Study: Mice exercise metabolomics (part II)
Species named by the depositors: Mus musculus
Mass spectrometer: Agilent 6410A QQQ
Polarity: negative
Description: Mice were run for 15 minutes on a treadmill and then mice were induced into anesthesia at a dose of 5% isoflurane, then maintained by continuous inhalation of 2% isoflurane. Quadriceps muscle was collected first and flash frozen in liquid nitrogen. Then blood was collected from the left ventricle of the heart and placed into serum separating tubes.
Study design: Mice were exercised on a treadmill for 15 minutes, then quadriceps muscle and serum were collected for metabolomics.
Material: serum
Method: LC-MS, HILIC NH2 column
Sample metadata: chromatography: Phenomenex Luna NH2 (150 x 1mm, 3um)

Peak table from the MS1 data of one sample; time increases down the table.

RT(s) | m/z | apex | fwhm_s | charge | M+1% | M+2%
1101 | 299.824 | 1.7e3 | 30 | - | - | -
1101 | 486.256 | 7.5e2 | 22 | - | - | -
1102 | 501.268 | 1.2e3 | 147 | - | - | -
1102 | 259.925 | 1.1e3 | 28 | - | - | -
1103 | 489.282 | 1.9e3 | 107 | - | - | -
1103 | 272.888 | 1.0e3 | 16 | - | - | -
1104 | 209.070 | 1.1e3 | 10 | - | - | -
1104 | 256.238 | 9.6e2 | 5 | - | - | -
1104 | 195.040 | 8.1e2 | 14 | - | - | -
1105 | 196.908 | 1.5e3 | 16 | - | - | -
1105 | 396.872 | 1.4e3 | 15 | - | - | -
1105 | 263.058 | 8.3e2 | 64 | - | - | -
1107 | 176.048 | 1.6e3 | 33 | - | - | -
1107 | 339.040 | 1.0e3 | 7 | - | - | -
1107 | 276.935 | 8.2e2 | 31 | - | - | -
1108 | 337.905 | 1.4e3 | 118 | - | - | -
1108 | 211.937 | 1.3e3 | 14 | - | - | -
1108 | 332.925 | 9.1e2 | 5 | - | - | -
1109 | 314.911 | 1.5e3 | 7 | - | - | -
1109 | 274.058 | 9.0e2 | 11 | - | - | -
1110 | 162.845 | 2.0e3 | 11 | - | - | -
1110 | 285.103 | 1.5e3 | 43 | - | - | -
1111 | 156.952 | 9.2e2 | 22 | - | - | -
1111 | 331.922 | 7.8e2 | 17 | - | - | -
1112 | 162.842 | 2.1e3 | 32 | - | - | -
1112 | 425.100 | 9.3e2 | 12 | - | - | -
1113 | 285.100 | 1.3e3 | 8 | - | - | -
1113 | 371.977 | 1.2e3 | 6 | - | - | -
1114 | 294.001 | 2.1e3 | 9 | - | - | -
1114 | 764.052 | 1.7e3 | 9 | 1 | 36 | -
1114 | 85.035 | 1.1e3 | 6 | - | - | -
1115 | 143.110 | 9.4e2 | 15 | - | - | -
1115 | 425.093 | 8.7e2 | 10 | - | - | -
1116 | 157.127 | 1.7e3 | 71 | - | - | -
1116 | 309.510 | 1.1e3 | 8 | - | - | -
1117 | 260.924 | 7.6e2 | 10 | - | - | -
1117 | 116.965 | 7.4e2 | 60 | - | - | -
1118 | 198.962 | 1.1e3 | 8 | - | - | -
1119 | 179.034 | 1.6e3 | 4 | - | - | -
1119 | 416.106 | 1.6e3 | 9 | - | - | -
1119 | 411.087 | 7.8e2 | 9 | - | - | -
1120 | 461.274 | 1.4e3 | 56 | - | - | -
1120 | 256.241 | 1.1e3 | 69 | - | - | -
1121 | 134.039 | 1.8e3 | 13 | - | - | -
1121 | 199.047 | 1.8e3 | 5 | - | - | -
1121 | 456.970 | 1.3e3 | 9 | - | - | -
1121 | 259.820 | 1.1e3 | 54 | - | - | -
1121 | 198.959 | 1.0e3 | 20 | - | - | -
1121 | 90.022 | 9.4e2 | 9 | - | - | -
1121 | 411.081 | 8.8e2 | 11 | - | - | -
1121 | 171.145 | 8.0e2 | 11 | - | - | -
1124 | 449.297 | 1.1e3 | 35 | - | - | -
1125 | 270.938 | 9.7e2 | 10 | - | - | -
1125 | 504.289 | 8.0e2 | 14 | - | - | -
1125 | 365.898 | 7.5e2 | 10 | - | - | -
1126 | 257.930 | 1.7e3 | 51 | - | - | -
1126 | 134.897 | 1.6e3 | 25 | - | - | -
1126 | 211.935 | 1.2e3 | 9 | - | - | -
1126 | 339.037 | 1.2e3 | 58 | - | - | -
1127 | 442.873 | 9.1e2 | 50 | - | - | -
1127 | 293.895 | 8.6e2 | 18 | - | - | -
1127 | 132.871 | 8.1e2 | 12 | - | - | -
1128 | 330.925 | 2.2e3 | 16 | - | - | -
1128 | 195.816 | 2.1e3 | 6 | - | - | -
1128 | 474.846 | 7.6e2 | 39 | - | - | -
1129 | 274.886 | 8.5e2 | 11 | - | - | -
1129 | 326.030 | 7.8e2 | 12 | - | - | -
1129 | 152.990 | 7.7e2 | 5 | - | - | -
1130 | 297.827 | 2.2e3 | 27 | - | - | -
1131 | 177.043 | 9.0e2 | 21 | - | - | -
1132 | 332.920 | 1.2e3 | 22 | - | - | -
1132 | 270.943 | 9.6e2 | 10 | - | - | -
1132 | 517.280 | 8.8e2 | 88 | - | - | -
1132 | 463.272 | 8.8e2 | 56 | - | - | -
1132 | 333.807 | 8.3e2 | 7 | - | - | -
1133 | 299.823 | 1.5e3 | 18 | - | - | -
1133 | 274.055 | 7.8e2 | 19 | - | - | -
1134 | 433.300 | 1.9e3 | 266 | - | - | -
1134 | 250.985 | 1.2e3 | 10 | - | - | -
1134 | 505.279 | 9.7e2 | 64 | - | - | -
1136 | 325.023 | 1.7e3 | 75 | - | - | -
1136 | 268.906 | 1.2e3 | 20 | - | - | -
1136 | 272.888 | 1.0e3 | 21 | - | - | -
1136 | 372.976 | 8.7e2 | 23 | - | - | -
1136 | 345.095 | 7.8e2 | 29 | - | - | -
1137 | 219.849 | 1.9e3 | 75 | - | - | -
1137 | 176.050 | 1.8e3 | 28 | - | - | -
1137 | 115.080 | 8.9e2 | 56 | - | - | -
1138 | 195.039 | 9.2e2 | 25 | - | - | -
1141 | 143.112 | 1.1e3 | 17 | - | - | -
1143 | 283.269 | 2.2e3 | 99 | - | - | -
1143 | 193.058 | 9.2e2 | 34 | - | - | -
1144 | 261.063 | 1.6e3 | 39 | - | - | -
1144 | 461.273 | 1.4e3 | 108 | - | - | -
1144 | 311.913 | 1.4e3 | 48 | - | - | -
1144 | 250.983 | 1.3e3 | 10 | - | - | -
1144 | 268.905 | 1.2e3 | 75 | - | - | -
1144 | 155.951 | 1.2e3 | 56 | - | - | -
1145 | 285.101 | 1.1e3 | 11 | - | - | -
1146 | 297.826 | 1.9e3 | 23 | - | - | -
1146 | 289.913 | 1.3e3 | 12 | - | - | -
1146 | 221.845 | 1.3e3 | 11 | - | - | -
1146 | 488.287 | 1.2e3 | 47 | - | - | -
1146 | 212.935 | 1.1e3 | 31 | - | - | -
1146 | 294.995 | 9.5e2 | 9 | - | - | -
1146 | 248.051 | 8.0e2 | 13 | - | - | -
1147 | 274.885 | 1.2e3 | 18 | - | - | -
1147 | 198.959 | 8.3e2 | 15 | - | - | -
1147 | 253.024 | 7.6e2 | 11 | - | - | -
1148 | 134.898 | 1.4e3 | 24 | - | - | -
1149 | 396.868 | 1.6e3 | 29 | - | - | -
1149 | 208.074 | 9.6e2 | 10 | - | - | -
1149 | 260.922 | 8.2e2 | 37 | - | - | -
1150 | 332.919 | 1.4e3 | 63 | - | - | -
1150 | 209.069 | 1.1e3 | 46 | - | - | -
1151 | 174.960 | 2.1e3 | 83 | - | - | -
1151 | 177.045 | 8.7e2 | 17 | - | - | -
1152 | 221.848 | 1.1e3 | 10 | - | - | -
1154 | 227.949 | 2.0e3 | 7 | - | - | -
1154 | 322.936 | 1.5e3 | 7 | - | - | -
1154 | 121.033 | 1.2e3 | 10 | - | - | -
1154 | 401.914 | 1.2e3 | 7 | - | - | -
1154 | 171.142 | 9.4e2 | 55 | - | - | -
1154 | 294.997 | 9.2e2 | 34 | - | - | -
1154 | 148.969 | 8.8e2 | 7 | - | - | -
1154 | 400.911 | 7.8e2 | 7 | - | - | -
1154 | 276.938 | 7.5e2 | 17 | - | - | -
1155 | 244.955 | 2.2e3 | 8 | - | - | -
1155 | 174.957 | 2.1e3 | 12 | - | - | -
1155 | 156.944 | 1.9e3 | 9 | - | - | -
1155 | 162.842 | 1.9e3 | 24 | - | - | -
1155 | 149.973 | 1.4e3 | 7 | - | - | -
1155 | 226.945 | 1.1e3 | 8 | - | - | -
1156 | 272.887 | 1.2e3 | 14 | - | - | -
1156 | 362.042 | 7.8e2 | 6 | - | - | -
1157 | 194.911 | 2.0e3 | 63 | - | - | -
1157 | 176.046 | 1.3e3 | 18 | - | - | -
1157 | 211.936 | 1.1e3 | 39 | - | - | -
1160 | 199.807 | 1.2e3 | 13 | - | - | -
1160 | 263.059 | 8.3e2 | 39 | - | - | -
1161 | 396.866 | 1.8e3 | 16 | - | - | -
1161 | 155.949 | 1.0e3 | 12 | - | - | -
1161 | 274.882 | 1.0e3 | 7 | - | - | -
1161 | 156.950 | 9.5e2 | 27 | - | - | -
1161 | 121.030 | 8.9e2 | 5 | - | - | -
1162 | 283.265 | 1.7e3 | 7 | - | - | -
1162 | 257.927 | 1.5e3 | 17 | - | - | -
1162 | 289.915 | 1.1e3 | 13 | - | - | -
1162 | 327.020 | 9.0e2 | 14 | - | - | -
1162 | 372.970 | 7.7e2 | 8 | - | - | -
1162 | 248.044 | 7.5e2 | 7 | - | - | -
1163 | 449.292 | 9.8e2 | 53 | - | - | -
1163 | 333.805 | 8.9e2 | 35 | - | - | -
1164 | 249.040 | 2.3e3 | 27 | 1 | 20 | -
1164 | 160.844 | 1.8e3 | 10 | - | - | -
1164 | 261.059 | 1.6e3 | 29 | - | - | -
1164 | 294.892 | 8.2e2 | 39 | - | - | -
1165 | 208.077 | 9.9e2 | 11 | - | - | -
1166 | 221.844 | 1.5e3 | 12 | - | - | -
1166 | 250.982 | 1.1e3 | 16 | - | - | -
1166 | 276.935 | 9.9e2 | 24 | - | - | -
1166 | 115.080 | 7.9e2 | 21 | - | - | -
1167 | 248.976 | 2.0e3 | 58 | - | - | -
1167 | 448.004 | 8.4e2 | 8 | - | - | -
1167 | 515.282 | 7.4e2 | 29 | - | - | -
1167 | 177.041 | 7.4e2 | 11 | - | - | -
1169 | 370.876 | 1.1e3 | 10 | - | - | -
1169 | 272.893 | 1.0e3 | 6 | - | - | -
1169 | 248.049 | 9.7e2 | 7 | - | - | -
1169 | 449.297 | 8.6e2 | 25 | - | - | -
1170 | 197.044 | 1.9e3 | 9 | - | - | -
1171 | 195.815 | 2.2e3 | 48 | - | - | -
1171 | 195.037 | 1.1e3 | 28 | - | - | -
1171 | 352.859 | 8.3e2 | 29 | - | - | -
1171 | 132.873 | 8.2e2 | 20 | - | - | -
1172 | 260.925 | 9.4e2 | 13 | - | - | -
1172 | 474.847 | 8.1e2 | 52 | - | - | -
1173 | 274.056 | 1.2e3 | 34 | - | - | -
1173 | 250.984 | 8.9e2 | 12 | - | - | -
1174 | 285.104 | 1.5e3 | 34 | - | - | -
1174 | 199.810 | 1.2e3 | 6 | - | - | -
1174 | 327.023 | 8.2e2 | 13 | - | - | -
1174 | 463.267 | 7.9e2 | 10 | - | - | -
1174 | 174.063 | 7.6e2 | 66 | - | - | -
1175 | 160.847 | 1.8e3 | 9 | - | - | -
1175 | 219.849 | 1.5e3 | 5 | - | - | -
1175 | 488.287 | 1.1e3 | 22 | - | - | -
1175 | 193.059 | 1.0e3 | 10 | - | - | -
1175 | 470.258 | 9.2e2 | 15 | - | - | -
1175 | 331.925 | 9.2e2 | 10 | - | - | -
1175 | 293.894 | 9.2e2 | 45 | - | - | -
1176 | 366.891 | 2.0e3 | 91 | - | - | -
1176 | 143.113 | 1.0e3 | 9 | - | - | -
1176 | 806.983 | 7.8e2 | 10 | - | - | -
1177 | 214.917 | 1.8e3 | 24 | - | - | -
1177 | 290.911 | 1.3e3 | 54 | - | - | -
1177 | 505.283 | 9.8e2 | 14 | - | - | -
1178 | 219.849 | 2.0e3 | 15 | - | - | -
1178 | 221.847 | 1.3e3 | 34 | - | - | -
1178 | 338.904 | 9.7e2 | 7 | - | - | -
